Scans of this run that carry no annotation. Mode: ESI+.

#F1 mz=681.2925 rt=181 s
Peak m/z	rel_int
351.888	100
352.869	23
549.003	13
352.108	8

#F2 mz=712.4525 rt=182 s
Peak m/z	rel_int
651.176	100
384.777	28
407.896	16
560.938	12
502.850	11
609.842	11
384.941	9
548.276	9
545.808	8
442.835	8

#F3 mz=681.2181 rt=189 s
Peak m/z	rel_int
618.116	100
501.685	92
355.652	65
617.240	32
447.990	27
499.834	27
617.772	25
362.865	20
379.709	18
619.115	16

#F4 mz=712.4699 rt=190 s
Peak m/z	rel_int
695.110	100
353.147	83
493.837	78
674.897	73
692.866	69
651.166	68
500.437	67
529.899	43
430.022	42
502.990	42

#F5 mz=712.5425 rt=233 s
Peak m/z	rel_int
695.112	100
571.923	90
311.931	71
591.059	70
384.840	58
546.965	57
590.021	56
454.891	52
532.927	51
675.906	43

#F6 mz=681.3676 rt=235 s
Peak m/z	rel_int
351.886	100
662.154	25
352.043	22
352.804	15
443.835	9
353.014	8
398.837	6
508.866	5
355.803	5
646.074	5

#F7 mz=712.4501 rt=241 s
Peak m/z	rel_int
401.816	100
381.866	86
325.897	75
676.085	75
666.934	70
384.990	69
549.554	65
469.834	64
582.835	62
667.180	62

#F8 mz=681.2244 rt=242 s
Peak m/z	rel_int
662.111	100
576.178	57
508.866	50
661.054	37
350.940	32
662.297	30
366.834	29
659.990	28
643.960	26
587.772	24

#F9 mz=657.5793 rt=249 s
Peak m/z	rel_int
639.083	100
621.041	31
640.081	24
502.994	20
639.234	20
503.891	19
638.059	17
594.986	15
622.138	13
640.268	11

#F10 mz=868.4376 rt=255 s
Peak m/z	rel_int
850.480	100
851.469	53
852.429	21
866.428	12
851.692	8
850.691	8
866.602	7
722.240	6

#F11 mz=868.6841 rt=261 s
Peak m/z	rel_int
850.415	100
851.490	39
722.366	32
852.357	30
832.047	15
810.406	14
651.084	12
853.866	12
647.184	12
736.116	10

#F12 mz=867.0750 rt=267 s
Peak m/z	rel_int
850.455	100
722.338	76
851.441	56
723.410	46
720.385	40
722.548	39
721.372	35
414.096	30
412.066	27
554.031	15

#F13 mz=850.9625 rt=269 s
Peak m/z	rel_int
705.441	100
704.372	87
706.430	40
396.126	38
704.508	20
537.134	19
398.083	14
615.122	13
381.178	12
834.266	12

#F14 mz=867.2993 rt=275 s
Peak m/z	rel_int
850.479	100
722.366	78
720.361	65
721.388	57
851.498	52
723.397	35
412.097	21
414.129	17
850.742	13
722.637	10

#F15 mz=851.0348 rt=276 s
Peak m/z	rel_int
706.332	100
802.951	60
831.235	52
707.455	44
705.349	41
426.922	40
704.471	38
805.150	33
380.225	32
706.629	32

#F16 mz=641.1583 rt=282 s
Peak m/z	rel_int
623.103	100
624.094	36
487.997	15
488.983	11
485.950	10
503.976	7

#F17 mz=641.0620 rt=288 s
Peak m/z	rel_int
623.146	100
624.110	62
485.955	43
622.099	43
487.952	34
509.973	28
621.136	25
503.038	21
459.932	18
503.997	17

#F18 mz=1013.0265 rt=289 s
Peak m/z	rel_int
852.507	100
853.500	55
952.533	42
908.490	24
953.570	22
854.521	20
994.484	14
909.478	10
924.543	9
850.453	8

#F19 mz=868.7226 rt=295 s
Peak m/z	rel_int
850.507	100
851.430	46
852.444	17
866.426	14
850.751	6
707.407	5
722.348	5
851.592	5
706.377	4

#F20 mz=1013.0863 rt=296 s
Peak m/z	rel_int
852.524	100
952.546	57
853.546	47
953.490	35
908.516	19
854.483	15
924.576	15
852.690	10
909.524	9
954.471	6

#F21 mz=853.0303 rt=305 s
Peak m/z	rel_int
706.427	100
707.408	82
708.428	30
398.147	28
399.218	13
709.356	5

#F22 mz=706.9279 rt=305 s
Peak m/z	rel_int
560.268	100
398.135	56
561.278	46
399.121	9
562.140	9
380.060	6
562.324	4
560.528	4

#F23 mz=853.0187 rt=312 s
Peak m/z	rel_int
706.424	100
707.427	72
398.182	27
708.372	25
399.174	13

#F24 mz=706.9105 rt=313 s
Peak m/z	rel_int
560.292	100
398.154	56
561.285	48
399.151	18
562.239	7
380.143	7

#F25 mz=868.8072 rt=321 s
Peak m/z	rel_int
851.254	100
722.368	88
706.367	48
723.298	37
707.243	27
721.493	22
707.457	18
399.139	18
850.865	18
850.477	17

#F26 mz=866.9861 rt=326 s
Peak m/z	rel_int
850.482	100
836.466	75
851.451	55
721.464	42
720.432	42
722.435	35
837.417	32
412.138	14
723.432	10
413.163	9

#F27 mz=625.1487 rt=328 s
Peak m/z	rel_int
487.966	100
488.988	41
363.891	10
350.918	8
460.014	7
461.959	5
489.976	5
351.822	5
486.010	4

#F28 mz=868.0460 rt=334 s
Peak m/z	rel_int
850.451	100
866.545	69
836.484	48
851.398	37
837.385	21
851.612	16
415.119	16
849.300	15
706.365	14
395.114	11

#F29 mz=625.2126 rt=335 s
Peak m/z	rel_int
487.947	100
488.950	34
459.952	16
392.804	9
607.366	8
462.001	8
475.990	7
490.035	6
597.116	6
486.929	6

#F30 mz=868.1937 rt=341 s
Peak m/z	rel_int
849.418	100
850.432	50
413.098	50
395.066	33
377.090	24
721.338	20
851.569	19
575.231	14
415.203	11
577.140	10

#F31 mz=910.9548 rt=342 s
Peak m/z	rel_int
748.372	100
765.470	74
764.508	72
749.449	59
850.503	45
398.226	40
766.377	37
852.474	30
862.814	26
750.360	24

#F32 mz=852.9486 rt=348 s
Peak m/z	rel_int
706.361	100
707.378	63
398.124	23
708.422	15
560.370	7
836.326	6
706.679	6
399.123	5
398.327	5
384.865	4

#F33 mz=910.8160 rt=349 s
Peak m/z	rel_int
851.451	100
764.414	52
748.258	49
748.482	46
602.333	40
555.147	33
580.991	31
576.053	29
892.220	29
766.339	28

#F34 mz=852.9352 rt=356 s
Peak m/z	rel_int
706.414	100
707.422	98
398.146	21
399.142	19
380.070	13
490.957	11
560.386	11
708.505	11
817.124	7
836.103	7

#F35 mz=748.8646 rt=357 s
Peak m/z	rel_int
416.836	100
398.170	59
730.023	40
464.897	39
603.273	39
559.178	36
478.147	33
731.130	31
282.147	27
731.277	27

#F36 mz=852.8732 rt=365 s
Peak m/z	rel_int
706.457	100
707.372	46
398.127	29
708.344	24
399.104	12
833.115	10
461.949	7
576.647	5
709.405	5
817.104	5

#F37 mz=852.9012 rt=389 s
Peak m/z	rel_int
706.430	100
707.421	64
398.189	14
708.404	12
835.070	11
816.897	11
539.950	11
794.272	8
833.525	8
399.094	8

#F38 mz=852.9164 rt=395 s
Peak m/z	rel_int
706.352	100
707.278	41
754.429	25
779.336	24
816.553	21
708.534	17
398.041	16
706.533	15
522.053	13
646.303	13

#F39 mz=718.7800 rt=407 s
Peak m/z	rel_int
700.142	100
368.858	98
386.876	50
701.072	44
567.033	41
385.840	34
387.784	27
369.961	23
341.954	21
682.055	19

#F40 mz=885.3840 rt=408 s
Peak m/z	rel_int
593.240	100
849.432	97
867.376	87
577.200	78
395.026	72
413.035	67
739.250	64
591.177	47
431.031	32
850.379	30

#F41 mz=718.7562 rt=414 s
Peak m/z	rel_int
644.148	100
605.555	76
569.277	58
646.096	45
661.960	29
700.272	26
673.971	26
672.772	24
411.084	21
687.053	19

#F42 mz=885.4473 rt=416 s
Peak m/z	rel_int
431.052	100
592.193	72
593.314	71
411.976	66
395.061	60
788.428	51
429.055	47
739.147	47
430.088	46
826.585	45

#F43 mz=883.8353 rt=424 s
Peak m/z	rel_int
429.074	100
430.063	21
591.202	21
411.103	10
592.364	9
393.188	8
381.082	7
737.252	7
575.086	5
867.241	5

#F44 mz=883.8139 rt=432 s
Peak m/z	rel_int
429.107	100
430.013	33
737.414	31
591.179	31
592.070	24
866.564	19
394.178	19
866.265	16
412.161	15
865.352	15

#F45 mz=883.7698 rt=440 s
Peak m/z	rel_int
429.030	100
616.148	53
558.209	32
754.147	31
866.922	31
249.147	31
866.495	31
686.084	31
555.073	28
392.991	26

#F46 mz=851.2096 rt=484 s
Peak m/z	rel_int
436.989	100
437.952	29
706.370	13
805.241	8
806.399	7
399.022	6
822.459	6
493.178	5
615.508	5
398.115	4

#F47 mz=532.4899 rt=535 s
Peak m/z	rel_int
515.233	100
513.241	52
514.120	49
197.852	41
433.210	38
516.054	19
403.116	16

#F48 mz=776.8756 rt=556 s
Peak m/z	rel_int
631.348	100
758.459	86
461.121	47
632.359	43
522.211	35
759.450	35
593.283	25
518.169	18
409.092	18
362.063	15

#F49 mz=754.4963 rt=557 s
Peak m/z	rel_int
637.276	100
736.496	89
524.148	39
467.122	33
737.467	28
638.283	26
525.207	20
636.811	11
735.225	8
468.056	7

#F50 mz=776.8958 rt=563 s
Peak m/z	rel_int
631.274	100
759.490	74
632.391	68
758.518	49
420.942	45
409.056	45
749.335	36
668.159	34
398.022	32
507.147	31

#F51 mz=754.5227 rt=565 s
Peak m/z	rel_int
736.468	100
637.172	57
737.482	53
701.211	47
585.373	46
523.939	40
645.173	38
356.023	37
457.058	34
398.991	30

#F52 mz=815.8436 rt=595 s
Peak m/z	rel_int
729.384	100
730.387	60
551.201	39
463.045	25
552.173	19
567.253	18
595.250	18
689.249	17
435.013	15
479.036	12

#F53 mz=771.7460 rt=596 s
Peak m/z	rel_int
685.318	100
507.059	48
686.320	40
645.301	24
419.045	23
523.124	16
330.963	13
699.330	13
435.083	12
687.263	11

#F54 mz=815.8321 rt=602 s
Peak m/z	rel_int
729.256	100
730.346	85
551.188	67
776.022	63
797.477	48
595.164	45
462.951	43
526.178	42
569.116	41
270.959	39

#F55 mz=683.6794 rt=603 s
Peak m/z	rel_int
597.200	100
419.048	59
557.237	43
598.178	35
602.076	30
434.907	28
331.026	19
220.960	18
282.866	17
391.013	14

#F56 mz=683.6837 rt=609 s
Peak m/z	rel_int
418.923	100
557.101	86
502.251	47
666.570	44
597.178	44
269.054	39
665.545	38
396.840	37
612.272	31
270.960	29

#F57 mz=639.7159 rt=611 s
Peak m/z	rel_int
286.985	100
618.086	87
325.867	77
553.367	69
314.960	67
591.993	62
242.927	57
492.898	52
554.147	52
391.053	48

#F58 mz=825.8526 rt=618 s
Peak m/z	rel_int
807.558	100
741.564	44
660.210	40
675.711	33
744.366	31
745.273	30
594.405	28
466.867	28
719.428	27
658.147	26

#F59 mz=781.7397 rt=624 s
Peak m/z	rel_int
762.550	100
720.210	90
699.187	75
685.241	72
763.202	68
721.235	66
710.179	66
638.240	61
721.897	60
737.428	57

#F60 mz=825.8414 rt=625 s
Peak m/z	rel_int
808.345	100
543.186	66
474.909	59
740.367	56
761.366	53
576.619	43
770.615	43
781.273	43
766.116	42
776.850	37

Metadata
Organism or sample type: Fungi
Instrument: amaZon X
Preparation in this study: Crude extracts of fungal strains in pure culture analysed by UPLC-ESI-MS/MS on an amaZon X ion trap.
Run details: method: UPLC-ESI-MS/MS, amaZon X; setting: root endosphere isolate; material: crude extract of pure fungal culture
Data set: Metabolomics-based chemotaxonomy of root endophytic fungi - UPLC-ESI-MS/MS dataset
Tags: Endophytes, Fungi
